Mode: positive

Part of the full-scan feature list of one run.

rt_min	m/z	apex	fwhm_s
16.95	583.476	7.6e1	5
16.95	759.396	7.4e1	3
16.95	701.540	7.1e1	4
16.95	471.352	5.9e1	5
16.96	633.578	1.4e2	6
16.96	789.448	1.4e2	4
16.96	752.477	1.3e2	4
16.96	335.274	1.3e2	118
16.96	690.655	1.2e2	7
16.96	725.356	1.2e2	5
16.96	732.437	1.2e2	3
16.96	692.405	1.2e2	4
16.96	623.600	1.1e2	5
16.96	805.427	1.1e2	4
16.96	437.374	9.9e1	6
16.96	1512.989	9.4e1	2
16.96	380.313	8.1e1	5
16.96	570.582	7.3e1	13
16.96	631.573	1.1e2	5
16.96	455.356	8.3e1	4
16.96	102.092	6.1e1	6
16.96	703.660	5.4e1	7
16.96	693.677	4.3e1	5
16.96	195.123	3.9e1	7
16.97	584.484	1.4e2	9
16.97	674.631	1.4e2	9
16.97	1084.803	1.3e2	3
16.97	647.597	1.2e2	18
16.97	725.624	4.9e1	4
16.97	744.709	4.2e1	6
16.98	672.607	1.2e2	4
16.98	505.436	1.1e2	3
16.98	663.628	9.1e1	3
16.98	652.655	7.6e1	4
16.98	716.538	6.0e1	8
16.99	409.348	4.2e1	3
17.01	322.306	8.1e1	4
17.01	705.503	7.7e1	2
17.01	193.160	6.5e1	3
17.01	521.467	1.5e2	23
17.01	338.621	1.3e2	2
17.01	505.422	1.2e2	3
17.01	519.448	1.2e2	8
17.01	511.488	1.1e2	16
17.01	447.357	9.5e1	9
17.01	713.600	9.2e1	8
17.01	384.344	8.2e1	4
17.01	250.175	8.0e1	4
17.01	525.412	6.7e1	6
17.01	665.555	5.6e1	5
17.01	431.329	4.9e1	2
17.02	559.477	1.5e2	16
17.02	626.540	1.4e2	7
17.02	959.550	1.3e2	7
17.02	668.581	1.1e2	3
17.02	569.453	1.1e2	6
17.02	697.589	1.1e2	4
17.02	467.419	1.1e2	6
17.02	704.677	9.7e1	22
17.02	429.306	8.1e1	6
17.02	273.165	7.8e1	5
17.02	711.607	6.6e1	4
17.02	467.336	6.3e1	7
17.03	699.573	1.4e2	4
17.03	464.407	1.4e2	35
17.03	545.456	1.3e2	20
17.03	533.468	1.2e2	9
17.03	516.437	1.2e2	61
17.03	746.550	1.1e2	20
17.03	449.374	1.1e2	21
17.03	462.391	9.9e1	27
17.03	513.504	6.7e1	7
17.03	611.173	6.1e1	18
17.03	804.604	4.8e1	5
17.03	485.484	3.9e1	5
17.04	547.477	1.5e2	3
17.04	312.322	1.3e2	4
17.04	643.548	1.3e2	5
17.04	599.498	1.2e2	11
17.04	688.647	1.2e2	17
17.04	540.437	9.2e1	9
17.04	611.498	9.2e1	3
17.04	415.294	9.2e1	22
17.04	514.415	7.1e1	5
17.04	456.437	6.7e1	8
17.04	553.439	6.2e1	3
17.04	377.305	5.4e1	8
17.05	661.611	1.2e2	9
17.05	703.533	1.2e2	22
17.05	959.537	1.1e2	9
17.05	515.412	1.1e2	27
17.05	423.346	1.1e2	12
17.05	669.563	1.1e2	17
17.05	435.356	7.5e1	10
17.05	754.629	7.4e1	4
17.05	146.983	6.2e1	12
17.06	598.506	1.5e2	17
17.06	698.585	1.4e2	3
17.06	477.405	1.3e2	44
17.06	663.631	1.2e2	12
17.06	459.338	1.1e2	4
17.06	421.334	6.3e1	5
17.06	431.323	5.0e1	7
17.06	703.672	4.9e1	5
17.06	612.166	4.2e1	9
17.06	525.507	1.4e2	4
17.06	623.608	1.4e2	7
17.06	493.431	1.4e2	28
17.06	759.203	1.3e2	16
17.06	712.613	1.2e2	20
17.06	481.329	1.1e2	4
17.06	501.401	9.6e1	26
17.06	697.578	9.3e1	5
17.06	425.369	9.2e1	18
17.06	555.444	9.2e1	8
17.06	714.675	6.7e1	4
17.06	672.502	6.6e1	5
17.06	653.659	6.2e1	10
17.06	368.306	5.9e1	13
17.06	433.342	5.7e1	23
17.06	528.537	4.6e1	5
17.06	182.192	4.3e1	8
17.07	424.362	1.5e2	38
17.07	609.597	1.4e2	8
17.07	533.464	1.4e2	10
17.07	450.393	1.3e2	60
17.07	461.372	1.1e2	8
17.07	453.401	9.9e1	26
17.07	470.459	7.7e1	4
17.07	457.337	6.5e1	5
17.07	675.503	5.3e1	3
17.07	499.500	5.1e1	4
17.07	693.682	5.0e1	5
17.08	503.406	1.4e2	10
17.08	465.404	1.3e2	16
17.08	439.385	1.1e2	28
17.08	666.567	1.1e2	5
17.08	540.428	9.3e1	8
17.08	403.296	7.8e1	23
17.08	195.123	4.4e1	6
17.09	647.595	1.4e2	4
17.09	696.611	1.3e2	9
17.09	380.322	1.0e2	9
17.09	644.476	8.3e1	6
17.09	556.559	8.0e1	11
17.09	291.248	5.6e1	5
17.09	382.333	5.5e1	4
17.09	416.303	4.9e1	5
17.09	761.561	4.6e1	3
17.09	774.573	4.6e1	6
17.10	516.438	1.2e2	14
17.10	488.402	1.0e2	13
17.10	425.362	9.9e1	3
17.10	617.454	8.1e1	5
17.10	489.331	7.7e1	6
17.10	367.307	6.6e1	26
17.10	354.282	6.2e1	3
17.10	369.313	5.7e1	9
17.10	414.396	3.8e1	4
17.10	331.202	3.8e1	6
17.11	436.373	1.2e2	5
17.11	611.611	1.1e2	7
17.11	405.309	9.3e1	27
17.11	443.331	9.1e1	8
17.11	395.332	8.1e1	9
17.11	103.958	4.2e1	6
17.12	633.586	1.5e2	16
17.12	473.366	1.4e2	14
17.12	499.396	1.1e2	7
17.12	447.351	9.3e1	4
17.12	624.518	8.9e1	7
17.12	394.336	8.8e1	15
17.12	448.374	8.8e1	14
17.12	706.684	8.6e1	10
17.12	744.566	8.3e1	7
17.12	639.632	8.2e1	7
17.12	412.374	6.3e1	8
17.12	758.587	6.0e1	3
17.12	575.514	1.5e2	7
17.12	547.475	1.5e2	4
17.12	519.452	1.3e2	3
17.12	617.564	1.3e2	12
17.12	459.344	1.2e2	11
17.12	527.420	1.2e2	43
17.12	467.421	1.1e2	4
17.12	477.408	1.1e2	5
17.12	583.472	1.0e2	5
17.12	437.371	9.8e1	3
17.12	790.582	8.4e1	3
17.12	541.535	8.2e1	4
17.12	747.560	8.0e1	4
17.12	417.304	7.7e1	7
17.12	486.384	7.4e1	4
17.12	460.372	7.3e1	17
17.12	718.679	7.2e1	4
17.12	489.318	7.1e1	4
17.12	349.288	5.8e1	9
17.12	856.685	4.3e1	4
17.13	581.566	1.5e2	8
17.13	686.628	1.4e2	9
17.13	629.538	1.3e2	5
17.13	639.536	1.1e2	4
17.13	513.404	1.1e2	7
17.13	616.450	8.8e1	5
17.13	740.648	7.9e1	3
17.13	471.360	7.1e1	10
17.13	542.549	6.3e1	3
17.14	509.469	1.5e2	12
17.14	568.458	1.1e2	13
17.14	659.496	7.9e1	4
17.14	556.570	6.8e1	4
17.14	383.324	6.0e1	13
17.14	291.252	5.5e1	8
17.14	382.321	5.5e1	6
17.15	490.422	1.4e2	31
17.15	475.389	1.2e2	8
17.15	569.566	1.1e2	18
17.15	682.609	1.0e2	3
17.15	456.431	7.8e1	4
17.15	354.286	6.4e1	7
17.15	791.572	5.1e1	4
17.15	719.682	4.7e1	6
17.16	543.446	1.3e2	9
17.16	475.385	1.3e2	18
17.16	489.403	1.1e2	13
17.16	436.380	1.1e2	9
17.16	716.677	8.3e1	14
17.16	411.357	8.1e1	9
17.16	102.088	7.4e1	7
17.16	744.550	6.6e1	3
17.16	734.723	6.1e1	4
17.16	457.341	5.9e1	6
17.16	500.512	4.3e1	7
17.17	587.505	1.4e2	4
17.17	393.311	1.2e2	29
17.17	503.419	1.1e2	3
17.17	555.439	9.1e1	3
17.17	583.461	8.6e1	3
17.17	417.310	8.2e1	8
17.17	217.104	8.1e1	16
17.17	687.630	7.6e1	5
17.17	694.701	6.5e1	4
17.17	442.426	5.8e1	8
17.17	760.544	5.4e1	4
17.17	758.563	5.0e1	6
17.17	322.293	4.6e1	10
17.17	432.346	4.2e1	3
17.17	517.419	1.4e2	9
17.17	698.590	1.4e2	6
17.17	487.373	1.3e2	13
17.17	476.407	1.3e2	38
17.17	671.567	1.2e2	10
17.17	527.526	9.4e1	24
17.17	102.091	7.6e1	21
17.17	486.387	7.3e1	4
17.18	623.612	1.3e2	5
17.18	666.661	9.7e1	4
17.18	726.626	9.4e1	8
17.18	425.366	8.0e1	8
17.18	513.503	6.4e1	4
17.18	195.127	4.4e1	4
17.18	715.669	4.3e1	6
17.18	431.336	4.2e1	3
17.19	690.656	1.3e2	20
17.19	498.490	1.3e2	43
17.19	497.468	1.1e2	18
17.19	437.372	1.1e2	6
17.19	583.576	1.0e2	4
17.19	422.359	8.7e1	4
17.19	500.405	8.4e1	20
17.19	555.560	7.9e1	4
17.19	660.476	6.1e1	6
17.19	639.646	6.1e1	4
17.19	368.304	5.7e1	7
17.19	433.337	5.1e1	6
17.19	733.506	5.1e1	5
17.19	774.562	4.6e1	5
17.20	640.555	1.5e2	15
17.20	391.286	1.3e2	7
17.20	451.388	1.3e2	14
17.20	731.478	1.2e2	5
17.20	728.617	1.1e2	3
17.20	643.566	1.1e2	8
17.20	747.524	1.0e2	7
17.20	470.458	9.3e1	4
17.20	394.335	8.1e1	9
17.20	685.423	7.7e1	5
17.20	426.395	7.6e1	13
17.20	707.496	6.8e1	7
17.20	428.410	4.7e1	10
17.20	731.681	3.8e1	4
17.21	557.445	1.5e2	5
17.21	664.441	1.3e2	7
17.21	527.417	1.2e2	3
17.21	462.393	1.2e2	24
17.21	408.350	1.1e2	37
17.21	453.398	9.7e1	5
17.21	395.328	9.5e1	15
17.21	706.684	9.4e1	11
17.21	570.587	7.2e1	8
17.21	679.661	6.7e1	4
17.21	456.441	6.4e1	3
17.21	717.681	5.3e1	6
17.21	377.309	5.3e1	8
17.21	368.309	5.2e1	10
17.21	762.554	4.6e1	6
17.22	561.496	1.5e2	15
17.22	559.482	1.3e2	5
17.22	647.600	1.3e2	8
17.22	678.668	1.2e2	5
17.22	423.342	9.8e1	9
17.22	399.311	8.7e1	11
17.22	412.373	5.7e1	6
17.23	714.621	1.3e2	10
17.23	655.555	1.1e2	24
17.23	629.555	1.1e2	4
17.23	460.376	7.5e1	9
17.23	533.351	6.1e1	5
17.23	610.162	5.9e1	5
17.23	380.323	1.1e2	8
17.23	499.389	1.0e2	41
17.23	422.364	9.8e1	22
17.23	703.520	9.3e1	5
17.23	611.492	7.6e1	3
17.23	554.441	6.9e1	6
17.23	784.621	4.9e1	5
17.23	369.305	4.8e1	6
17.23	553.424	4.7e1	5
17.24	657.551	1.3e2	15
17.24	645.590	1.2e2	7
17.24	641.546	1.2e2	12
17.24	420.331	9.8e1	14
17.24	381.314	9.0e1	26
17.24	659.506	8.7e1	5
17.24	313.234	6.5e1	10
17.25	617.559	1.5e2	23
17.25	473.354	1.3e2	7
17.25	545.462	1.3e2	18
17.25	439.391	1.0e2	7
17.25	651.642	9.1e1	7
17.25	486.393	8.5e1	4
17.25	675.646	6.6e1	7
17.26	507.453	1.4e2	7
17.26	585.487	1.3e2	12
17.26	488.404	1.2e2	23
17.26	652.655	1.2e2	8
17.26	459.335	1.1e2	6
17.26	738.624	7.9e1	8
17.26	403.292	6.1e1	12
17.26	610.170	5.7e1	9
17.26	731.697	4.0e1	5
17.27	445.310	1.5e2	7
17.27	502.417	1.2e2	38
17.27	686.634	1.2e2	4
17.27	658.485	1.1e2	4
17.27	692.678	1.1e2	5
17.27	583.579	1.0e2	3
17.27	716.667	8.8e1	11
17.27	434.363	7.3e1	20
17.27	383.328	6.8e1	11
17.27	406.328	6.7e1	31
17.27	457.337	5.2e1	6
17.27	382.332	5.1e1	6
17.28	381.315	6.6e1	8
17.28	708.705	5.8e1	9
17.28	444.338	5.7e1	7
17.28	528.532	5.2e1	4
17.28	789.582	4.5e1	3
17.28	355.283	4.3e1	4
17.28	647.608	1.3e2	4
17.28	525.506	1.3e2	14
17.28	598.503	1.2e2	7
17.28	514.426	9.6e1	22
17.28	417.305	9.0e1	15
17.28	687.615	8.9e1	7
17.28	639.518	8.2e1	3
17.28	527.519	8.1e1	9
17.28	555.551	7.5e1	3
17.28	383.325	7.1e1	19
17.28	456.446	5.3e1	4
17.28	499.490	4.8e1	3
17.29	623.598	1.5e2	4
17.29	482.392	1.4e2	4
17.29	559.475	1.2e2	4
17.29	587.511	1.1e2	7
17.29	484.478	1.0e2	14
17.29	679.671	6.8e1	11
17.29	640.647	5.8e1	3
17.30	424.366	1.5e2	23
17.30	441.342	1.3e2	5
17.30	569.567	1.1e2	4
17.30	443.331	1.1e2	8
17.30	671.570	1.1e2	6
17.30	415.293	1.1e2	16
17.30	513.401	1.0e2	9
17.30	455.392	1.0e2	3
17.30	425.375	8.7e1	7
17.30	500.401	8.0e1	6
17.30	540.424	7.3e1	3
17.30	398.362	5.0e1	4
